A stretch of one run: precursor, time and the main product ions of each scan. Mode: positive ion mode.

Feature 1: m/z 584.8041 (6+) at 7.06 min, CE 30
# mass,relative abundance (%)
244.1292,94
279.5524,26
337.1474,26
344.1273,55
415.1661,52
544.2082,44
657.2922,30
658.2818,31
716.2786,51
816.7883,30
863.4460,35
881.9554,42
916.3715,100
1308.9625,33
1367.7148,33
2387.1450,41

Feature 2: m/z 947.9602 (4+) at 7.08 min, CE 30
# mass,relative abundance (%)
288.1190,23
301.1506,11
316.1135,100
317.1168,15
387.1503,53
388.1527,10
502.1772,6
700.3378,10
701.3384,6
814.3741,6
815.3682,6
943.4207,6
944.4014,5
1014.4553,8
1015.4528,8
1102.5562,5
1143.4971,6
1144.4921,8
1255.5111,6
1272.5427,10
1273.5328,11
1274.5187,6
1328.6671,6
1336.6949,6
1371.6042,9
1372.6082,9
1373.6057,7
1600.7122,6

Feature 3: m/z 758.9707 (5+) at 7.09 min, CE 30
# mass,relative abundance (%)
286.1029,10
288.1185,26
298.1029,6
301.1499,14
316.1135,100
317.1164,16
369.1398,6
387.1499,50
388.1516,8
502.1770,8
683.3109,8
700.3282,11
701.3258,6
814.3767,8
815.3618,9
943.4212,6
944.3983,6
1002.1682,8
1002.4995,7
1016.5665,7
1017.0370,8
1029.5278,6
1034.8495,6
1035.1812,6
1035.5179,7
1058.5245,8
1181.1082,6
1327.6895,6

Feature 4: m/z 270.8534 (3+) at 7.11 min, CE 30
# mass,relative abundance (%)
62.0607,12
81.0703,31
84.0813,4
85.0652,8
87.0444,31
95.0858,9
102.0915,86
123.1168,100
124.1200,9
144.1017,86
145.0495,3
145.1053,3
164.6098,4
185.6148,3
193.1383,48
193.6403,10
202.1072,48
203.1017,7
214.1434,27
214.6452,8
215.1061,18
225.0838,4
302.1957,32
303.1974,7
324.2176,3
344.2055,18
345.2408,12
387.2484,4

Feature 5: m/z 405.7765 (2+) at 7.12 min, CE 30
# mass,relative abundance (%)
70.0658,15
72.0813,3
81.0703,6
84.0815,3
86.0970,6
87.0446,15
102.0916,92
119.3765,3
119.4234,3
123.1170,32
128.1067,4
144.1017,100
166.2151,4
173.1283,4
191.7547,3
202.1066,21
234.1770,3
284.1868,5
385.2679,4
402.2086,3
405.7762,10
585.3722,18
586.3741,4
627.3801,7
779.3662,4

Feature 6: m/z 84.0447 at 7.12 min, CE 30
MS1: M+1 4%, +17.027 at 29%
# mass,relative abundance (%)
55.0550,2
56.0502,20
57.0342,1
84.0448,100

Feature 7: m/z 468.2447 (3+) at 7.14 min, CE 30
# mass,relative abundance (%)
102.0550,17
106.0499,13
115.0867,16
120.0809,20
129.1021,65
185.0922,13
198.1235,15
226.1183,72
226.1531,29
234.1080,13
244.1285,13
277.1184,12
313.1499,10
314.1323,37
323.1711,11
331.1606,100
332.1631,15
341.1810,11
373.2220,12
459.2562,11
474.2714,10
488.2498,12
502.2655,11
574.2795,23
617.2874,18
618.2928,10
687.3603,10
716.3625,15

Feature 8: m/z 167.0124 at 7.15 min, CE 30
# mass,relative abundance (%)
84.9601,43
102.9705,11
120.0808,100
120.9809,7
121.0842,15
131.0490,4
140.0705,3
142.9668,4
143.9965,5
149.0231,44

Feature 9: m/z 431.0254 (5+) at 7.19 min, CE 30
# mass,relative abundance (%)
173.0919,30
185.0915,31
197.1288,22
201.0871,32
209.0915,44
213.0865,74
215.1391,61
216.1343,30
226.1184,100
240.1337,66
244.1289,31
260.1967,42
344.1255,34
388.2919,23
391.1972,22
456.2105,51
475.3238,50
552.8259,30
587.2490,21
603.4151,35
618.3662,29
673.8833,27
718.4430,46
719.4138,39
847.4998,26
865.5136,69
866.5167,36
993.6141,23

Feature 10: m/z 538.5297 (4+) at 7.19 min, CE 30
# mass,relative abundance (%)
201.0866,26
209.0918,14
213.0867,25
215.1386,35
226.1181,42
240.1341,39
243.1335,13
244.1289,19
260.1961,23
344.1273,23
391.1992,12
475.3221,22
552.8223,12
585.2507,100
586.2547,31
587.2520,12
603.4145,18
606.3267,13
618.3656,12
716.2896,23
718.4470,17
718.9144,12
719.4114,16
847.4997,13
865.5146,37
866.5129,20
993.6028,14
1122.6586,12

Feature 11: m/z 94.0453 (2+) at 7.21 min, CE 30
# mass,relative abundance (%)
53.0393,22
59.5218,10
62.0243,5
67.0548,10
68.5270,10
71.0296,100
71.5303,12
72.0285,8
78.0374,6
80.0348,57
80.5354,11
81.0337,4
82.5374,24
89.0403,3
91.0546,53
91.5426,6
92.0581,9
96.0528,5
100.0247,5
105.0450,14

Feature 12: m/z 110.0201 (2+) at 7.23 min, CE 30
# mass,relative abundance (%)
55.0550,4
69.0704,10
77.9989,4
86.0068,4
87.0044,100
87.5062,5
94.0121,4
96.0096,36
97.0099,6
98.5123,17
113.9638,20
131.9742,23

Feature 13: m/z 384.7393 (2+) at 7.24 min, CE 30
# mass,relative abundance (%)
55.0550,6
70.0657,7
72.0813,100
73.0846,3
86.0969,29
90.0553,22
102.0913,4
123.1171,3
129.1022,8
157.0970,8
202.1069,3
248.1730,5
276.6839,6
326.2177,4
410.2509,7
566.3394,6
612.3817,9
613.3842,3
651.4330,5
669.4026,14
670.4051,6

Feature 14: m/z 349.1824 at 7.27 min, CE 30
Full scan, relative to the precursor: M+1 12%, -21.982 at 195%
# mass,relative abundance (%)
70.0655,4
86.0968,3
136.0612,4
191.9890,2
216.1430,2
349.1827,100

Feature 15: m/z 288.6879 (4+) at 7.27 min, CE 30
# mass,relative abundance (%)
81.0703,29
84.0811,11
85.0653,5
102.0916,53
114.5657,5
123.1169,86
124.1200,6
143.0939,54
145.0497,22
162.0764,5
183.0283,6
184.0322,9
184.1332,5
193.1386,53
193.6399,12
202.1071,100
203.1103,12
227.1379,4
233.1176,5
234.1779,5
243.1461,23
245.1489,10
284.1854,6
293.1907,5
302.1965,24
324.2182,5
345.2371,9
445.2556,4

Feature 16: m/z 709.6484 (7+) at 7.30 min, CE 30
# mass,relative abundance (%)
355.1615,30
415.1647,32
442.2320,37
514.2623,41
544.2095,78
585.2538,100
626.3122,32
653.8549,26
656.3616,43
685.3516,26
716.2877,37
770.3580,28
773.8938,28
774.3933,31
785.4070,46
787.3228,37
821.9078,29
830.9043,35
831.4199,32
868.7888,28
895.4692,30
907.4743,31
913.4662,29
916.3621,47
968.5228,31
1045.4559,26
1060.5533,29
1494.9742,30

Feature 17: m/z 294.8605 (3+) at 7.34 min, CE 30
# mass,relative abundance (%)
81.0703,27
84.0813,8
85.0652,17
114.5653,11
123.1168,74
124.1200,8
143.0939,100
143.5954,16
145.0494,15
156.1016,8
159.0652,15
162.0757,17
184.1331,21
190.1246,18
202.1071,91
203.1104,7
216.1226,38
227.1386,11
230.1171,44
231.1199,9
245.1489,19
248.1278,39
249.1313,8
250.1539,41
250.6549,15
302.1956,42
303.1985,9
459.2714,12

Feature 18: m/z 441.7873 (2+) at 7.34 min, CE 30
# mass,relative abundance (%)
81.0702,11
84.0814,8
85.0650,5
115.0390,7
123.1169,52
143.0942,13
159.0654,12
176.0915,6
184.1331,17
184.1693,15
202.1071,42
216.1228,100
217.1257,11
234.1768,29
234.6793,9
250.1532,13
284.1853,11
284.6830,51
285.1840,23
291.1927,9
302.1958,7
334.7274,41
335.2283,12
391.7418,16
392.2454,10
441.7867,16
485.2863,17
585.3729,21

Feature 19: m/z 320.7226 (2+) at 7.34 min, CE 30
# mass,relative abundance (%)
70.0657,21
72.0813,81
84.0812,13
86.0968,24
92.6737,10
101.1076,6
129.1022,20
143.1178,100
144.1213,7
147.1126,19
171.1127,18
185.1656,4
199.1800,10
226.1548,14
244.1653,100
245.1687,13
357.2488,8

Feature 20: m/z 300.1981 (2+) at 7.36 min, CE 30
# mass,relative abundance (%)
57.0706,10
81.0702,8
85.0650,10
115.0389,5
123.0784,9
123.1168,26
143.0939,100
143.5958,14
165.1069,11
193.1384,52
193.6397,13
202.1066,11
206.1470,4
216.1229,7
227.1387,9
245.0782,5
245.1491,20
250.1540,6
345.2388,6

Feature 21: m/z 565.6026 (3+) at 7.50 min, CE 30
# mass,relative abundance (%)
129.1022,100
130.0861,13
147.1126,13
185.0920,7
209.0919,6
213.0867,27
215.1389,9
226.1183,26
240.1338,25
244.1297,15
262.1397,19
344.1272,19
391.1964,8
405.2114,8
409.2078,26
410.2103,8
415.1652,10
537.3029,18
544.2046,13
585.2513,36
586.2530,10
587.2523,8
640.2888,6
648.3343,11
666.3451,21
667.3471,8
716.2931,9
779.4302,12

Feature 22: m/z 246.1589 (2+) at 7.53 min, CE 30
# mass,relative abundance (%)
57.0706,25
58.0659,3
60.0813,3
66.1304,3
72.0814,4
85.0286,20
85.0399,22
86.0968,30
88.0756,3
90.0916,12
99.1175,4
104.1073,6
107.0857,3
113.0345,5
114.0387,3
126.5829,3
132.1019,11
171.1376,5
176.9715,5
187.0964,4
191.0698,6
194.9821,3
224.1477,3
228.1214,4
228.1955,4
246.1584,100
342.1687,3
399.4848,3

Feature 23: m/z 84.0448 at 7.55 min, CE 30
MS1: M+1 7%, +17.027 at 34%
# mass,relative abundance (%)
55.0549,1
56.0502,20
57.0342,1
84.0448,100

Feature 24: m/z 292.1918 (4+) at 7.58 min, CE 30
# mass,relative abundance (%)
81.0704,26
84.0812,7
85.0654,10
102.0919,9
109.1018,7
114.5653,10
123.0786,7
123.1169,90
143.0940,83
143.5956,10
145.0491,28
162.0762,8
166.1588,7
184.1328,13
190.1244,6
193.1383,10
202.1069,100
203.1107,9
216.1232,33
243.1457,8
245.1494,9
250.1537,26
274.1414,7
275.2006,12
302.1932,9
324.2174,7
345.2379,9
779.3843,9

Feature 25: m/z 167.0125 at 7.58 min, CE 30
# mass,relative abundance (%)
84.9602,34
102.9705,10
120.0809,100
120.9810,6
121.0841,14
125.9645,3
131.0491,4
142.9667,5
143.9969,4
149.0233,33

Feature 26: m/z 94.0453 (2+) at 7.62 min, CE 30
# mass,relative abundance (%)
53.0394,19
59.5218,8
62.0244,4
67.0549,10
68.5269,10
71.0296,100
71.5302,10
72.0284,5
78.0375,6
80.0348,75
80.5354,11
81.0337,6
82.5374,25
83.0383,4
87.0427,4
89.0400,7
91.0546,53
91.5428,14
92.0578,7
96.0528,5
100.0247,4
105.0450,16
118.0349,5

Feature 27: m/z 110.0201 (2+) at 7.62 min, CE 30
# mass,relative abundance (%)
69.0705,10
77.9991,4
86.0068,3
87.0044,100
87.5060,6
94.0122,4
96.0096,26
97.0098,4
98.5123,14
113.9638,19
131.9742,20

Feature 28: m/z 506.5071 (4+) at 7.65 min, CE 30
# mass,relative abundance (%)
173.0922,16
197.1286,8
201.0869,30
209.0923,13
213.0865,45
215.1385,59
216.1341,35
226.1192,53
240.1340,38
244.1284,25
260.1970,12
344.1266,15
408.1271,10
475.3238,11
482.8196,11
489.2810,9
554.3301,10
585.2520,100
586.2534,26
597.8223,11
716.2886,16
734.4134,26
737.4194,17
779.4886,9
865.5116,12
866.5102,13
1380.1818,8
1823.8779,11

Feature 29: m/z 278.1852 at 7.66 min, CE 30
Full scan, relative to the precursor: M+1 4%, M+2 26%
# mass,relative abundance (%)
57.0706,28
149.0232,100

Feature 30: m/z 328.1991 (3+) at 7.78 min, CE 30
# mass,relative abundance (%)
81.0703,21
84.0814,6
95.0858,3
114.5655,12
123.1169,66
124.1203,4
143.0940,100
143.5958,14
145.0497,9
155.6039,4
156.1015,9
159.0653,5
184.1339,14
190.1247,27
198.7969,3
202.1072,81
203.1115,3
216.1232,28
217.1257,5
227.1390,6
243.1461,5
245.1492,14
250.1537,5
250.6564,5
324.2162,4
416.2276,5
690.7224,3

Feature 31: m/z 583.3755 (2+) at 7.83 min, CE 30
# mass,relative abundance (%)
81.0703,6
83.5212,3
84.0812,27
86.0970,12
102.0916,100
123.1169,30
129.1021,6
155.0100,16
166.1593,4
179.5011,3
202.1069,24
216.1228,51
217.1260,4
284.1850,19
285.1807,12
298.2015,6
334.7275,14
375.7667,6
385.2706,5
432.7796,4
476.3181,6
485.2849,7
567.3629,4
583.3763,4
595.5771,4
768.4612,5
831.7612,3
925.5866,4

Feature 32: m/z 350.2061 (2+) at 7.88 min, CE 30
# mass,relative abundance (%)
60.0815,9
81.0703,9
84.0813,4
123.1169,34
124.1202,4
143.0940,100
143.5957,11
156.1017,6
159.0648,13
176.0915,4
184.1333,12
202.1074,32
216.1228,29
243.1451,4
244.9451,4
245.1487,7
248.9411,4
250.1540,41
250.6553,13
272.9399,4
290.9509,6
324.2164,6
341.2442,6

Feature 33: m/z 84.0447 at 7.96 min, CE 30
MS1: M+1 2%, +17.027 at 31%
# mass,relative abundance (%)
55.0549,1
56.0502,19
74.0968,1
84.0448,100

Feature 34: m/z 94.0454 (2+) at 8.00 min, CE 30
# mass,relative abundance (%)
53.0394,23
59.5216,9
67.0548,9
68.5269,10
71.0297,100
71.5302,13
72.0285,6
78.0373,6
80.0348,71
80.5352,11
81.0335,5
82.5375,33
87.0425,4
89.0402,4
91.0546,54
91.5427,15
92.0578,8
96.0529,6
100.0246,5
105.0449,13
118.0350,7

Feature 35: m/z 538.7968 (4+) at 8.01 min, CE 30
# mass,relative abundance (%)
166.0863,21
168.8209,13
200.1389,18
201.1235,19
213.0870,81
218.6740,16
218.9687,15
226.1541,23
227.0661,100
229.1183,42
245.0764,99
262.5974,17
283.1783,22
290.1149,19
303.3388,17
381.1353,24
426.1968,25
438.0899,24
458.9500,19
579.8449,31
665.4841,21
837.5934,25
1124.5304,25
1206.0059,22
1274.7137,24

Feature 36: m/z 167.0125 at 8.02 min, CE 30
# mass,relative abundance (%)
84.9601,35
102.9705,10
120.0809,100
120.9807,6
121.0652,3
121.0842,14
125.9645,4
131.0490,3
142.9669,5
143.9967,4
144.9659,3
149.0232,31

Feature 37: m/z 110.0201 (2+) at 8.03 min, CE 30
# mass,relative abundance (%)
69.0705,9
77.9991,4
87.0044,100
87.5061,5
94.0122,4
96.0096,27
97.0098,4
98.5123,18
113.9638,20
131.9742,21

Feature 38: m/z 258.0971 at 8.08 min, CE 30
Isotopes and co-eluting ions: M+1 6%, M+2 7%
# mass,relative abundance (%)
93.0578,1
106.0653,5
140.0682,1
240.0866,2
258.0974,100

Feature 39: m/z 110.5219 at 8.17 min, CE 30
# mass,relative abundance (%)
55.0550,23
68.0501,4
69.0705,100
83.0860,4
87.0045,77
88.0045,4
96.0097,23
97.0098,7

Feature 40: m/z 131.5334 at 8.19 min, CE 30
# mass,relative abundance (%)
85.0481,5
86.0968,100
87.0044,10
88.0045,5
97.0098,7

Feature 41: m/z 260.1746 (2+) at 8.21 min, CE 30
# mass,relative abundance (%)
58.0658,3
72.0814,3
88.0761,1
90.0917,5
102.0916,1
139.1114,2
140.5988,6
141.1005,1
191.1061,1
238.1615,4
238.6630,1
260.1748,100
358.1988,1
373.2241,2
374.2316,1
430.2580,4
431.2598,1

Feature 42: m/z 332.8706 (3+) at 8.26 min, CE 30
# mass,relative abundance (%)
81.0704,22
84.0812,7
92.6731,7
99.0441,11
102.0917,9
115.0393,9
123.1168,73
124.1207,8
143.0941,16
145.0498,11
159.0651,26
176.0911,7
184.1332,20
202.1073,74
203.1103,8
216.1228,100
217.1255,12
221.6250,6
242.1382,6
243.1451,9
250.1542,46
250.6557,13
261.8315,3
284.1858,4
308.9003,8
324.2168,11
416.2274,16
459.2696,11

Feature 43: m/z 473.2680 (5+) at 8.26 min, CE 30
# mass,relative abundance (%)
169.1334,100
197.1295,63
219.1502,73
226.1182,61
233.1676,41
239.1495,98
240.1340,93
261.1578,40
263.8363,40
372.1877,75
418.7516,55
485.2702,42
506.6122,44
517.3008,98
525.8008,73
600.2976,57
601.2911,47
635.3881,59
656.3829,94
659.7219,56
757.7818,47
761.8934,48
779.2936,70
951.5179,88
952.5235,75
1038.7848,53
1183.3247,55
1669.2853,63

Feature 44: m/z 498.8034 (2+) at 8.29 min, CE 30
# mass,relative abundance (%)
81.0702,8
84.0810,8
123.1169,30
159.0653,11
176.0922,5
184.1330,7
202.1071,24
216.1228,100
217.1264,9
284.1850,9
284.6825,15
285.1834,5
291.1935,6
291.6948,5
322.2488,6
391.7427,12
392.2444,4
435.3321,23
436.3359,6
453.3429,36
454.3490,12
485.2856,13
486.2900,5
699.4088,9

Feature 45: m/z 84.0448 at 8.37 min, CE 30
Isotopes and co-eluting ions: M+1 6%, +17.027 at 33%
# mass,relative abundance (%)
55.0549,1
56.0503,18
57.0344,1
84.0448,100

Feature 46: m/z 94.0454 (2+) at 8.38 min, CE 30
# mass,relative abundance (%)
53.0394,22
59.5218,9
62.0243,5
67.0549,8
68.5271,10
71.0296,100
71.5301,11
72.0283,5
78.0375,4
80.0349,70
80.5354,9
81.0337,5
82.5375,21
87.0426,4
89.0402,4
91.0546,41
91.5427,10
92.0579,6
96.0527,7
100.0247,3
105.0450,16
118.0349,4

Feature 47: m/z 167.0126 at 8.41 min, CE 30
# mass,relative abundance (%)
84.9602,33
102.9706,9
120.0809,100
120.9808,5
121.0843,14
125.9644,3
126.0551,3
131.0491,4
142.9668,6
143.9965,4
149.0233,29

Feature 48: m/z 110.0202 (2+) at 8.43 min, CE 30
# mass,relative abundance (%)
69.0705,10
77.9992,5
86.0068,4
87.0044,100
87.5060,6
88.0046,3
94.0122,5
96.0096,26
97.0099,5
98.5123,16
113.9639,21
131.9742,20

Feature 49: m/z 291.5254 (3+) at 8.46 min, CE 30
# mass,relative abundance (%)
62.0608,9
81.0703,31
84.0812,16
85.0653,9
102.0917,100
113.2010,5
122.9243,5
123.1169,86
124.1202,8
140.1438,6
143.0939,8
145.0494,5
149.0595,46
155.6040,6
184.1332,26
184.6349,8
193.1383,25
202.1073,48
206.1174,50
245.1511,36
245.6546,5
284.1850,6
302.1953,40
303.2009,5
324.2169,6
341.2412,6
449.2649,5
825.1044,5

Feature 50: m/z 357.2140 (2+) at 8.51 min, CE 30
# mass,relative abundance (%)
81.0703,8
84.0812,5
99.0443,8
102.0917,4
115.0391,6
123.1169,36
140.1431,4
159.0651,28
176.0917,7
184.1331,7
195.0991,23
202.1073,17
216.1228,100
217.1261,10
242.1383,4
250.1539,22
250.6553,6
324.2163,3
416.2266,19
417.2297,5

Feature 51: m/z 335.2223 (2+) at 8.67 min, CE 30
# mass,relative abundance (%)
67.0875,5
72.4818,5
80.0551,28
80.2906,5
89.0601,100
102.0683,7
106.8030,6
124.0808,9
133.0859,56
155.0995,6
158.1181,7
168.4028,6
177.1127,14
293.0183,6
399.5479,6
447.3474,6

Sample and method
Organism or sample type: Mus musculus
Acquired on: Thermo Q Exactive Orbitrap
Sample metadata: time: day 21 after surgery; treatment: unilateral ischemia-reperfusion (UIR); material: kidney; method: positive mode; strain: C57BL/6; chromatography: Reversed phase; ACQUITY UPLC® HSS T3 column
Dataset: The metabolomic resetting effect of FG4592 in AKI to CKD transition-day 21
